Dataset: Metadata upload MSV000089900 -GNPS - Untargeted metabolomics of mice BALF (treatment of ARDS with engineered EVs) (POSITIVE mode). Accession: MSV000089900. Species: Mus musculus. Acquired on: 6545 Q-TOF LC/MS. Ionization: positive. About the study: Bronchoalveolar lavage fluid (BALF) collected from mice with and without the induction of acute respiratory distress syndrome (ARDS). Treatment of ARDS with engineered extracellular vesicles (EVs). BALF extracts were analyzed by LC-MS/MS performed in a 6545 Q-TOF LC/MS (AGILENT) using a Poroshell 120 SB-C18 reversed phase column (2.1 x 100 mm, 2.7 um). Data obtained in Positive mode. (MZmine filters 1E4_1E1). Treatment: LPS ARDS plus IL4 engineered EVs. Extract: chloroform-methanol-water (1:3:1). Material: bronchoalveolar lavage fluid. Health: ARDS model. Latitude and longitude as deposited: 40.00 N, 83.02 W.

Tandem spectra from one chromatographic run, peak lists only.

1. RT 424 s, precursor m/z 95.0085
mz_array = [95.0086, 92.9917, 88.0265, 76.9981, 74.9979, 64.9990, 62.9451];
intensity_array = [100, 6, 8, 15, 1, 6, 4];

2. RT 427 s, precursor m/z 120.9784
mz_array = [104.9733, 104.9354, 103.0369, 102.9992, 102.9707, 96.0242, 93.0131, 92.9858, 91.0366, 88.9682, 88.9529, 86.9560, 84.9601, 75.0038, 72.9845, 61.0405, 56.9419];
intensity_array = [4, 4, 9, 6, 49, 4, 27, 3, 4, 23, 100, 3, 36, 4, 6, 8, 2];

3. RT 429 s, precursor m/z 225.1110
mz_array = [222.9319, 192.9404, 189.9418, 181.1139, 174.9633, 167.8908, 167.0638, 162.9342, 160.9369, 151.0152, 130.9616, 122.9705, 116.9272, 116.0197, 115.9597, 114.9145, 100.9894, 84.9596];
intensity_array = [55, 64, 20, 11, 14, 54, 56, 13, 100, 15, 17, 27, 38, 10, 26, 20, 34, 35];

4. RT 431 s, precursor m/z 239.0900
mz_array = [239.0908, 206.9556, 202.9158, 195.0388, 193.9656, 193.0829, 188.9142, 186.9870, 179.0676, 176.8931, 174.9795, 174.9564, 174.9326, 160.9345, 148.8993, 144.9456, 85.0074, 58.9584];
intensity_array = [100, 22, 42, 27, 25, 86, 96, 19, 34, 22, 43, 36, 54, 43, 17, 23, 23, 46];

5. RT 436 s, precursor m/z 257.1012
mz_array = [257.1004, 252.0970, 238.9614, 238.8790, 224.9316, 224.9166, 221.9560, 221.1056, 220.9923, 211.0654, 211.0284, 206.8840, 192.9250, 175.0263, 109.0643, 95.8700, 74.9283, 67.0548];
intensity_array = [100, 2, 7, 10, 13, 13, 11, 8, 2, 20, 3, 5, 13, 14, 11, 4, 4, 6];

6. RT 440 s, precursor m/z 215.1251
mz_array = [215.1248, 196.8957, 183.0476, 178.8725, 170.9310, 165.9611, 164.9773, 164.9285, 161.9421, 155.0719, 152.9232, 140.9181, 136.9318, 134.0021, 129.0532, 118.9222, 95.0844, 84.9599];
intensity_array = [100, 15, 23, 9, 18, 13, 8, 13, 10, 10, 11, 50, 89, 8, 14, 8, 16, 61];

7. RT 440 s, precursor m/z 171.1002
mz_array = [171.0997, 152.9769, 139.0126, 138.9595, 135.1464, 126.9460, 122.9698, 122.0922, 121.0031, 113.9697, 111.0820, 104.9575, 93.0694, 86.0932, 74.9281, 69.0714, 62.9785, 59.0698];
intensity_array = [55, 8, 27, 15, 5, 13, 100, 14, 52, 4, 33, 36, 23, 16, 4, 18, 17, 26];

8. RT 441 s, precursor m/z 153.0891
mz_array = [126.9736, 122.9682, 121.0045, 120.9641, 120.9531, 116.9301, 105.0108, 104.9599, 102.9610, 102.9445, 94.9957, 93.0139, 90.9937, 88.9535, 82.9815, 79.0008, 69.9862, 69.0674];
intensity_array = [14, 38, 59, 17, 41, 9, 21, 57, 25, 25, 9, 22, 33, 100, 15, 7, 8, 18];

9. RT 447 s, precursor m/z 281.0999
mz_array = [281.1001, 263.0117, 262.9857, 254.9928, 248.9675, 248.9203, 245.0683, 230.9583, 220.8619, 218.8604, 212.8924, 208.1001, 191.0635, 183.0650, 157.8693, 135.9399, 133.0992, 87.0451];
intensity_array = [100, 5, 12, 3, 25, 3, 1, 3, 1, 2, 4, 4, 1, 3, 7, 5, 2, 2];

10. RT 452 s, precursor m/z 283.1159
mz_array = [283.1155, 265.9253, 250.9143, 246.9630, 237.0040, 232.9222, 223.0928, 219.8674, 209.0774, 204.9834, 186.9690, 186.8217, 176.9054, 162.9340, 149.1344, 127.0237, 98.0948, 84.9587];
intensity_array = [100, 56, 30, 32, 81, 23, 27, 25, 62, 27, 21, 20, 56, 76, 32, 45, 84, 39];

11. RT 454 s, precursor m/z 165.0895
mz_array = [147.0416, 147.0027, 146.9572, 132.9021, 130.9460, 119.0085, 104.9942, 103.0149, 101.9372, 100.9329, 88.9680, 88.9132, 86.9534, 85.0128, 84.9600, 68.9828, 60.9877, 56.9413];
intensity_array = [20, 17, 12, 14, 17, 26, 20, 45, 16, 42, 100, 23, 51, 14, 20, 33, 11, 22];

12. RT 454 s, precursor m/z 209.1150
mz_array = [191.0213, 190.9712, 190.9484, 188.9612, 177.0358, 176.9624, 161.0359, 156.9614, 146.9580, 130.9934, 130.9531, 128.9457, 125.0574, 89.0608, 84.9600, 81.0668, 73.0602, 68.9806];
intensity_array = [17, 17, 19, 16, 15, 15, 39, 15, 12, 12, 14, 23, 14, 16, 100, 13, 12, 27];

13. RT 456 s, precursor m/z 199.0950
mz_array = [199.0946, 181.0168, 180.9772, 167.9604, 166.9606, 163.1973, 150.9653, 148.9508, 139.0205, 138.9635, 137.0368, 136.9859, 134.9405, 120.9531, 110.9730, 107.0844, 84.9619, 60.9857];
intensity_array = [38, 41, 23, 27, 100, 18, 53, 18, 22, 34, 38, 35, 17, 61, 18, 18, 60, 24];

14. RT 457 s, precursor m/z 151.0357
mz_array = [133.0237, 122.9401, 119.0085, 118.9660, 118.9219, 116.9317, 108.9349, 105.0081, 103.0149, 101.0061, 100.9546, 95.0880, 88.9983, 86.9583, 84.9575, 81.0719, 75.0002, 74.9301];
intensity_array = [21, 8, 30, 9, 12, 9, 21, 12, 100, 12, 24, 9, 41, 52, 10, 10, 9, 12];

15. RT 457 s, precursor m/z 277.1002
mz_array = [245.8907, 244.9782, 243.0488, 231.0915, 229.0758, 226.9050, 225.8901, 210.9280, 201.8884, 198.9067, 188.9135, 173.0506, 171.0319, 140.9859, 115.0079, 112.9908, 84.9572, 56.9644];
intensity_array = [20, 12, 10, 100, 29, 10, 14, 12, 12, 12, 10, 99, 13, 10, 51, 18, 12, 26];

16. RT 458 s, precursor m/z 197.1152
mz_array = [197.1168, 178.9743, 164.9643, 164.9505, 150.9258, 150.9108, 147.0375, 146.9605, 146.9315, 139.0540, 136.9296, 135.9037, 123.9082, 118.9202, 103.0136, 90.9767, 78.0077, 59.0622];
intensity_array = [100, 25, 12, 15, 17, 12, 20, 29, 19, 18, 46, 28, 37, 32, 19, 16, 14, 33];

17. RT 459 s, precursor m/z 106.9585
mz_array = [106.9569, 103.1189, 97.9595, 89.0173, 77.0173, 75.0009, 74.9309, 59.0084];
intensity_array = [66, 2, 45, 18, 34, 11, 100, 6];

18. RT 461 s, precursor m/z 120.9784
mz_array = [120.9791, 111.9827, 105.0075, 103.0380, 103.0117, 102.9714, 93.0132, 91.0315, 89.0154, 88.9525, 88.9050, 86.9534, 84.9606, 74.9317, 61.0387, 56.9392];
intensity_array = [26, 8, 2, 4, 6, 23, 14, 2, 5, 100, 11, 3, 23, 5, 4, 4];

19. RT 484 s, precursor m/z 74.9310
mz_array = [74.9305, 62.9869, 58.9655, 58.9041];
intensity_array = [100, 9, 1, 1];

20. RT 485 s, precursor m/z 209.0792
mz_array = [191.0677, 190.9385, 179.0161, 176.9666, 172.9553, 172.9322, 164.9662, 164.9430, 162.9372, 161.0368, 158.9883, 158.9499, 149.9213, 144.9361, 107.0827, 84.9577, 83.0197, 76.9252];
intensity_array = [100, 13, 34, 18, 36, 37, 26, 20, 5, 5, 25, 28, 14, 12, 33, 99, 10, 38];

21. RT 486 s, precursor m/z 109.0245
mz_array = [109.0243, 92.9827, 90.9792, 85.0618, 84.9561, 80.9434, 79.0163, 76.9968, 76.9280];
intensity_array = [100, 11, 10, 1, 2, 3, 6, 7, 27];

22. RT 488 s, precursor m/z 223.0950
mz_array = [223.0911, 205.0278, 204.9860, 204.9551, 190.9438, 186.9433, 172.9906, 172.9388, 166.9108, 164.8928, 158.9773, 149.0292, 126.9687, 103.0128, 88.9788, 84.9578, 81.0688, 68.9813];
intensity_array = [66, 32, 80, 37, 33, 21, 30, 75, 42, 47, 58, 23, 48, 45, 21, 100, 54, 44];

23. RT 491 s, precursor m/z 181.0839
mz_array = [163.0164, 162.9379, 148.9979, 148.9553, 135.0469, 134.9727, 134.9426, 121.0073, 118.9841, 116.9775, 116.9314, 113.0998, 110.9890, 106.9867, 95.0469, 93.0105, 84.9593, 74.9311];
intensity_array = [4, 7, 5, 4, 8, 2, 34, 14, 7, 27, 5, 15, 11, 8, 3, 8, 100, 4];

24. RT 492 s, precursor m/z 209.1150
mz_array = [209.1125, 190.9445, 176.9632, 172.9587, 171.9588, 166.0865, 164.9416, 161.0367, 156.9612, 149.0040, 144.9791, 139.1140, 133.0298, 132.9415, 131.0258, 127.9686, 122.0096, 68.9815];
intensity_array = [39, 44, 84, 63, 39, 36, 26, 100, 46, 53, 38, 33, 41, 38, 67, 33, 64, 72];

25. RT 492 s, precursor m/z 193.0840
mz_array = [193.0821, 174.9610, 140.9151, 137.0947, 136.9255, 132.9054, 131.0094, 129.0913, 127.0030, 117.0027, 116.9728, 116.9310, 113.0001, 112.9632, 104.9948, 84.9605, 82.9744, 82.9510];
intensity_array = [15, 9, 10, 21, 12, 8, 46, 9, 12, 20, 15, 13, 9, 14, 37, 100, 6, 51];

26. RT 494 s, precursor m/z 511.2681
mz_array = [511.2692, 479.2443, 454.2013, 453.2027, 442.8508, 436.2258, 435.2208, 433.0726, 418.8357, 414.8447, 395.1477, 387.1292, 284.9714, 263.1602, 202.0403, 165.0894, 124.0714, 86.0976];
intensity_array = [100, 18, 3, 2, 2, 2, 11, 2, 3, 9, 5, 3, 3, 4, 2, 3, 4, 3];

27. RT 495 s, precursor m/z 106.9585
mz_array = [93.0136, 92.0487, 89.0177, 88.9534, 84.9582, 81.9632, 78.9538, 77.0182, 75.1001, 75.0024, 74.9309, 60.9892, 59.0070];
intensity_array = [5, 4, 29, 15, 7, 8, 3, 10, 3, 93, 100, 2, 74];

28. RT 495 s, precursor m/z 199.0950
mz_array = [199.0941, 182.0282, 181.9365, 180.9717, 167.9538, 166.9579, 166.9402, 150.9633, 148.9486, 130.9221, 124.9371, 121.9562, 120.9537, 109.0683, 98.9895, 84.9592, 69.0677, 65.9469];
intensity_array = [42, 13, 13, 16, 13, 13, 23, 21, 59, 16, 26, 12, 100, 11, 10, 48, 14, 14];

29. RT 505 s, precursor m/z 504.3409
mz_array = [484.2525, 472.2782, 459.2795, 428.8417, 424.1808, 415.2529, 356.0655, 351.0918, 322.8141, 309.1877, 285.1863, 270.0705, 265.1579, 235.1126, 177.1109, 147.1178, 133.0865, 89.0600];
intensity_array = [8, 5, 42, 9, 8, 31, 31, 4, 13, 19, 12, 7, 8, 12, 34, 5, 55, 100];

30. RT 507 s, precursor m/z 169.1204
mz_array = [169.1200, 159.9014, 140.9993, 136.9749, 136.9316, 133.0252, 123.0788, 119.0111, 118.9779, 118.9205, 108.9703, 103.0106, 92.9608, 81.0682, 74.9311];
intensity_array = [48, 13, 7, 2, 100, 34, 6, 20, 3, 25, 11, 13, 12, 5, 2];

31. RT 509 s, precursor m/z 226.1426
mz_array = [226.1423, 208.9712, 208.9031, 195.2490, 194.9644, 194.9358, 194.9098, 194.8584, 194.1133, 193.9369, 192.1603, 189.9318, 162.1356, 59.0618, 59.0473];
intensity_array = [100, 4, 2, 1, 1, 5, 2, 5, 8, 3, 1, 2, 3, 1, 4];

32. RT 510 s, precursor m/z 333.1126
mz_array = [333.1118, 315.8346, 315.1025, 301.1252, 301.0083, 269.8438, 269.8254, 268.8666, 257.0372, 250.9012, 243.1004, 241.0763, 220.8856, 213.0523, 210.1708, 177.0252, 172.9092, 110.0721];
intensity_array = [100, 10, 12, 3, 4, 3, 6, 6, 4, 6, 4, 2, 4, 4, 3, 2, 11, 2];

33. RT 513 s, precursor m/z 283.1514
mz_array = [283.1515, 265.1382, 265.1070, 264.8808, 246.8885, 237.1486, 232.9583, 229.0521, 219.8887, 218.9318, 214.9466, 212.9266, 204.9806, 195.1349, 195.0055, 167.0660, 152.9440, 139.0717];
intensity_array = [100, 26, 35, 16, 13, 16, 27, 11, 14, 17, 16, 16, 17, 44, 15, 29, 20, 25];

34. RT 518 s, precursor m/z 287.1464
mz_array = [287.1467, 268.9174, 259.9117, 254.9384, 250.9071, 241.0755, 236.9276, 234.9237, 229.1058, 224.9176, 222.9148, 204.9812, 197.1018, 195.0862, 190.9374, 150.9699, 149.0237, 130.1559];
intensity_array = [100, 14, 7, 3, 11, 4, 4, 3, 3, 4, 3, 4, 3, 4, 4, 4, 7, 4];

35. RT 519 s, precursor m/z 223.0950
mz_array = [223.0947, 204.9610, 191.1260, 191.0318, 190.9484, 187.9452, 172.9491, 172.9314, 163.1153, 161.0350, 160.8952, 159.1197, 158.9772, 133.0022, 126.9645, 120.0523, 84.9567, 51.9398];
intensity_array = [98, 76, 46, 31, 56, 29, 27, 38, 51, 32, 40, 24, 25, 89, 33, 31, 32, 100];

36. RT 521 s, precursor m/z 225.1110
mz_array = [225.1143, 211.0634, 206.9475, 192.9420, 189.0909, 174.9526, 163.9828, 163.0287, 161.0929, 160.9401, 148.9662, 131.0849, 125.0215, 111.0453, 111.0294, 85.0677, 84.9603, 58.9597];
intensity_array = [92, 17, 81, 29, 38, 43, 33, 40, 16, 45, 67, 29, 25, 53, 48, 31, 100, 56];

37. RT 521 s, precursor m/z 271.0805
mz_array = [271.0811, 243.0535, 225.0767, 224.9090, 220.9305, 220.8631, 208.9903, 206.8904, 205.8834, 194.8640, 180.8708, 174.9499, 174.9329, 145.0207, 139.0552, 137.0604, 132.8826, 84.9583];
intensity_array = [76, 20, 30, 17, 16, 27, 35, 100, 59, 26, 14, 26, 23, 23, 51, 26, 44, 27];

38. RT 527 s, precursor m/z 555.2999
mz_array = [555.2979, 534.0673, 524.2703, 523.2720, 491.2075, 455.5539, 431.2469, 333.1531, 330.2145, 305.7004, 273.1674, 271.1499, 263.1621, 253.1203, 226.1259, 188.1029, 99.0415, 81.0688];
intensity_array = [100, 3, 2, 16, 2, 3, 2, 2, 2, 3, 5, 5, 3, 2, 1, 1, 2, 3];

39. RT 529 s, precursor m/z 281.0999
mz_array = [281.1016, 271.9167, 263.8394, 263.0465, 262.9851, 262.9342, 254.1589, 249.8752, 249.0458, 248.9665, 248.9153, 248.8821, 244.9211, 230.9846, 212.9099, 155.0683, 83.0103, 58.9603];
intensity_array = [100, 1, 1, 2, 7, 2, 1, 2, 1, 11, 3, 1, 1, 2, 1, 1, 1, 4];

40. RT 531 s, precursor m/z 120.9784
mz_array = [120.9750, 111.9930, 105.0263, 103.0053, 102.9725, 99.0474, 95.0884, 93.0127, 92.9763, 90.9984, 90.0252, 89.0154, 88.9802, 88.9525, 84.9573, 72.9354, 70.9791, 61.0378];
intensity_array = [27, 7, 3, 10, 18, 6, 5, 19, 4, 5, 6, 7, 8, 100, 5, 3, 3, 3];

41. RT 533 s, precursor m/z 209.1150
mz_array = [209.1168, 190.9640, 190.9409, 190.8921, 188.9034, 170.9316, 164.9321, 162.9714, 148.9663, 148.1098, 146.9270, 144.9359, 137.0266, 111.0900, 102.9795, 100.9333, 84.9576, 76.9266];
intensity_array = [100, 78, 91, 37, 68, 67, 45, 38, 85, 77, 68, 31, 59, 47, 65, 47, 95, 57];

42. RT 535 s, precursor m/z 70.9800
mz_array = [70.9803, 56.9635];
intensity_array = [100, 6];

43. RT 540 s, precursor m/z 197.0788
mz_array = [197.0762, 182.9858, 169.0168, 166.0146, 164.9697, 157.9184, 148.9639, 146.9565, 146.9350, 143.9640, 136.9299, 133.0253, 119.9449, 119.0036, 114.0526, 95.0164, 86.9624, 80.9478];
intensity_array = [54, 79, 38, 75, 50, 100, 49, 54, 36, 88, 45, 78, 49, 65, 73, 97, 59, 84];

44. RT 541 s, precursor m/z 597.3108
mz_array = [597.3113, 589.9409, 585.9251, 557.5568, 435.2607, 317.1267, 270.1487, 247.1510, 183.1176, 151.1130, 141.0571, 129.0691, 83.0483, 82.9455, 81.0702, 81.0331, 70.0647, 55.0553];
intensity_array = [100, 12, 9, 9, 11, 9, 9, 13, 13, 10, 11, 12, 10, 12, 9, 11, 10, 15];

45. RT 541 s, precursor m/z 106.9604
mz_array = [106.9572, 97.9560, 89.0185, 88.9517, 79.0556, 77.0192, 75.0081, 74.9317];
intensity_array = [35, 18, 12, 9, 10, 67, 3, 100];

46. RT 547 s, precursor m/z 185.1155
mz_array = [185.1161, 167.0452, 166.9952, 159.9098, 154.9163, 152.9722, 148.9589, 137.0071, 136.9839, 135.0171, 132.9254, 122.9692, 122.9485, 122.0663, 120.9543, 104.9593, 102.9440, 80.9478];
intensity_array = [18, 2, 100, 14, 5, 11, 6, 3, 40, 13, 12, 46, 31, 20, 36, 26, 24, 29];

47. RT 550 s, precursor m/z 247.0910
mz_array = [214.9776, 214.9154, 201.0046, 196.9846, 192.9483, 182.9710, 182.9034, 175.0287, 173.0471, 170.9276, 154.8966, 144.9799, 140.9147, 136.9332, 129.0234, 124.1112, 84.9607, 68.9830];
intensity_array = [11, 75, 30, 43, 24, 18, 12, 23, 77, 44, 28, 11, 48, 16, 100, 13, 56, 22];

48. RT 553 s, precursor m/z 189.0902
mz_array = [171.0099, 170.9785, 169.9375, 161.0104, 152.9849, 152.9018, 145.0131, 143.0392, 138.9506, 138.9331, 137.9168, 129.0128, 120.9609, 116.9835, 84.9596, 73.0635, 68.9837, 59.0509];
intensity_array = [21, 19, 23, 7, 26, 39, 16, 17, 23, 32, 13, 12, 42, 6, 100, 35, 14, 12];

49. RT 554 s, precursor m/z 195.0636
mz_array = [177.0648, 177.0310, 176.9498, 163.0171, 162.9345, 154.8833, 148.9553, 147.0203, 144.9625, 135.1159, 135.0216, 130.9612, 125.0252, 118.9492, 116.9842, 100.9348, 88.9659, 84.9598];
intensity_array = [5, 4, 16, 28, 5, 6, 21, 8, 10, 5, 16, 5, 10, 10, 5, 4, 9, 100];

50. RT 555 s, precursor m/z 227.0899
mz_array = [227.0887, 211.0428, 209.0576, 194.9935, 194.9646, 194.9362, 194.8922, 194.8636, 162.9516];
intensity_array = [100, 4, 3, 1, 10, 15, 1, 6, 3];

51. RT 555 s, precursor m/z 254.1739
mz_array = [254.1756, 218.9444, 212.0946, 204.9863, 204.8843, 203.9818, 203.9552, 190.9935, 188.9128, 181.9203, 177.8949, 161.0595, 160.0103, 150.9095, 135.9034, 96.0912, 94.0274, 84.9592];
intensity_array = [100, 5, 4, 7, 8, 36, 7, 19, 15, 18, 35, 19, 13, 8, 37, 22, 26, 13];

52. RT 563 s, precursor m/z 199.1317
mz_array = [199.1296, 181.0063, 166.9599, 154.9487, 152.9010, 150.9661, 145.1003, 136.9865, 125.0556, 122.0590, 100.1136, 85.9584, 84.9582];
intensity_array = [100, 15, 5, 12, 11, 18, 10, 23, 3, 2, 18, 4, 26];

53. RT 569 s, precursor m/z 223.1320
mz_array = [223.1319, 205.0743, 204.9810, 191.1026, 186.9860, 186.9692, 172.9886, 172.9510, 172.9302, 148.9041, 109.1013, 98.9857, 84.9561];
intensity_array = [74, 43, 30, 78, 54, 26, 5, 71, 20, 39, 100, 15, 21];

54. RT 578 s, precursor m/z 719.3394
mz_array = [719.3387, 713.7070, 713.1913, 712.9514, 712.2665, 696.4248, 695.2884, 694.4280, 693.5679, 692.9995, 690.1395, 673.3343, 656.8127, 595.6227, 574.3190, 532.9830, 453.9759, 122.1059];
intensity_array = [100, 2, 5, 1, 5, 3, 3, 2, 4, 2, 4, 18, 5, 4, 3, 4, 2, 1];

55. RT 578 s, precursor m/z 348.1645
mz_array = [348.1606, 330.9315, 326.1504, 324.2574, 303.1079, 284.9295, 283.8603, 280.9248, 277.0948, 259.0846, 233.0717, 226.0493, 190.0448, 189.0438, 145.0194, 136.0584, 100.9915, 100.1100];
intensity_array = [58, 25, 74, 32, 100, 16, 28, 48, 38, 61, 89, 16, 38, 49, 87, 26, 15, 92];

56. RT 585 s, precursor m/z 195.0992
mz_array = [195.0968, 177.1432, 164.0172, 158.9787, 158.8863, 151.0768, 150.9641, 148.9561, 147.0176, 142.9449, 136.9258, 133.0829, 133.0046, 100.9356, 84.9600, 56.9418];
intensity_array = [5, 31, 22, 21, 3, 15, 8, 10, 24, 37, 9, 15, 20, 8, 100, 12];

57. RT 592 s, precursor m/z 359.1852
mz_array = [359.1848, 351.2029, 343.4180, 326.9288, 254.1492, 145.0058, 133.0865];
intensity_array = [100, 7, 1, 1, 1, 1, 1];

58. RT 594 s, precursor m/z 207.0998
mz_array = [198.9777, 162.9586, 162.9177, 156.9569, 151.0338, 126.9686, 107.0058, 95.0071, 84.9581, 69.0234, 68.9814];
intensity_array = [11, 50, 21, 27, 32, 47, 100, 31, 15, 2, 35];

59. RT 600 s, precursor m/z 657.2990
mz_array = [655.4680, 655.4033, 655.0896, 654.7579, 654.7019, 654.5389, 654.3331, 653.5729, 653.4670, 653.2435, 653.1292, 651.9869, 651.6662, 650.0540, 629.1002, 621.1402, 618.2542, 603.3969];
intensity_array = [63, 65, 100, 92, 72, 52, 89, 54, 51, 64, 53, 99, 49, 53, 49, 49, 49, 50];

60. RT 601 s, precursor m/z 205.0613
mz_array = [188.9747, 182.1573, 173.0030, 172.9880, 172.9319, 168.9927, 156.9443, 154.9746, 152.9776, 144.9924, 140.9587, 138.9790, 130.9859, 130.8817, 124.9648, 104.9591, 98.9868, 84.9595];
intensity_array = [26, 8, 50, 54, 34, 19, 8, 100, 10, 21, 12, 35, 7, 12, 53, 24, 14, 17];

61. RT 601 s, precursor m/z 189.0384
mz_array = [171.0525, 160.9205, 152.8997, 144.1720, 144.1090, 136.9257, 132.9028, 127.9723, 125.0451, 122.9712, 120.9511, 115.1005, 112.0259, 98.9865, 85.0009, 84.9945, 84.9592];
intensity_array = [11, 13, 11, 2, 46, 39, 16, 18, 7, 25, 17, 18, 20, 35, 3, 3, 100];

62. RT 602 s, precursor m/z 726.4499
mz_array = [726.4488, 724.8395, 724.3873, 724.1840, 724.0762, 723.9470, 722.8489, 722.6393, 722.1499, 720.9559, 718.1207, 717.3969, 705.3545, 698.3937, 693.8774, 673.6130, 665.8330, 641.4894];
intensity_array = [100, 11, 23, 23, 14, 14, 12, 12, 11, 11, 11, 11, 11, 11, 11, 11, 11, 11];

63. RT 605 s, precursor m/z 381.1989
mz_array = [381.1990, 373.7141, 373.2181, 369.2001, 210.1174];
intensity_array = [100, 1, 6, 1, 2];

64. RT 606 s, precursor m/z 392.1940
mz_array = [370.6763, 370.1757, 348.1602, 337.1230, 327.0986, 295.1284, 286.9136, 277.0970, 259.0773, 233.0704, 220.2599, 217.0562, 199.1803, 189.0435, 187.0977, 145.0175, 133.0836, 86.0952];
intensity_array = [29, 12, 23, 11, 20, 16, 13, 85, 23, 68, 13, 25, 30, 25, 19, 23, 23, 100];

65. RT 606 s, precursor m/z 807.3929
mz_array = [807.3929, 805.8741, 805.7053, 805.6444, 805.1977, 804.9860, 804.8143, 804.3681, 803.1239, 802.0457, 799.8755, 798.8023, 793.2694, 790.1620, 789.1541, 784.5953, 761.3874, 695.1082];
intensity_array = [100, 6, 5, 5, 6, 6, 5, 6, 4, 6, 6, 5, 5, 6, 5, 5, 14, 5];

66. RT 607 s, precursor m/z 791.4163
mz_array = [789.8431, 789.6978, 789.4860, 789.4411, 789.2625, 789.0936, 788.8691, 788.4487, 787.9622, 786.8134, 782.5270, 780.8897, 777.2944, 748.2406, 740.1186, 736.5982, 720.7258, 575.5318];
intensity_array = [100, 70, 61, 84, 62, 85, 85, 70, 71, 86, 85, 85, 66, 76, 46, 75, 83, 85];

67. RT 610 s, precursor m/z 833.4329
mz_array = [833.4378, 831.9133, 831.6331, 831.5436, 830.9062, 830.2642, 830.1503, 829.7891, 829.4844, 829.3935, 828.2314, 828.0085, 824.6932, 797.7540, 785.5720, 768.5680, 591.5742, 584.4626];
intensity_array = [100, 13, 14, 12, 13, 13, 12, 14, 13, 12, 12, 12, 12, 12, 11, 14, 12, 12];

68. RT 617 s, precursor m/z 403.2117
mz_array = [403.2115, 400.9719, 399.1517, 395.7338, 395.2328, 232.1315, 89.0591];
intensity_array = [100, 1, 1, 2, 5, 1, 1];

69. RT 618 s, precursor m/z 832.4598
mz_array = [832.4561, 830.9410, 830.8442, 830.4976, 830.0100, 829.5693, 829.2778, 829.1363, 823.3656, 822.2633, 807.3539, 806.4571, 799.3848, 784.5828, 784.4808, 748.5894, 739.0847, 545.5653];
intensity_array = [100, 7, 6, 6, 5, 6, 6, 5, 6, 6, 6, 6, 5, 6, 6, 6, 6, 5];

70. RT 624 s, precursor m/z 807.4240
mz_array = [807.4292, 805.9201, 805.7289, 805.3795, 805.0358, 804.9117, 804.7921, 804.7040, 804.5997, 804.4652, 803.7767, 803.5588, 796.0795, 788.1935, 786.4098, 771.1801, 770.3367, 709.3918];
intensity_array = [100, 15, 28, 17, 19, 26, 17, 16, 17, 16, 15, 13, 13, 13, 13, 13, 13, 13];

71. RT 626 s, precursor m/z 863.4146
mz_array = [861.8362, 861.7673, 861.6237, 861.4570, 861.3227, 861.2353, 860.9454, 860.6513, 860.2492, 860.0526, 859.5306, 857.6540, 857.4255, 857.2867, 855.2870, 849.1078, 840.4595, 791.6178];
intensity_array = [52, 47, 100, 49, 53, 64, 85, 65, 44, 45, 44, 44, 49, 44, 46, 48, 44, 45];

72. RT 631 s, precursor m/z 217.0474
mz_array = [208.7625, 198.9254, 186.9516, 185.0032, 184.8360, 166.9922, 163.0400, 155.0098, 154.9820, 139.0484, 138.9943, 127.0058, 101.0443, 69.0335, 55.0186, 54.9849];
intensity_array = [3, 11, 46, 57, 53, 37, 35, 4, 50, 3, 100, 84, 44, 100, 59, 65];

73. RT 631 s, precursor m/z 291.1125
mz_array = [291.1129, 282.1873, 259.0889, 258.9201, 245.1065, 227.0567, 203.1034, 201.0796, 55.0522];
intensity_array = [100, 6, 4, 7, 5, 8, 4, 3, 4];

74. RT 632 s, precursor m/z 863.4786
mz_array = [863.4825, 861.9481, 861.9008, 861.2850, 860.8813, 860.2183, 859.2127, 858.7541, 855.8130, 850.9621, 849.1541, 837.9736, 831.7859, 824.8470, 796.2303, 756.0441, 712.7163, 701.6568];
intensity_array = [100, 7, 5, 9, 4, 6, 4, 9, 4, 4, 4, 4, 4, 4, 4, 4, 5, 4];
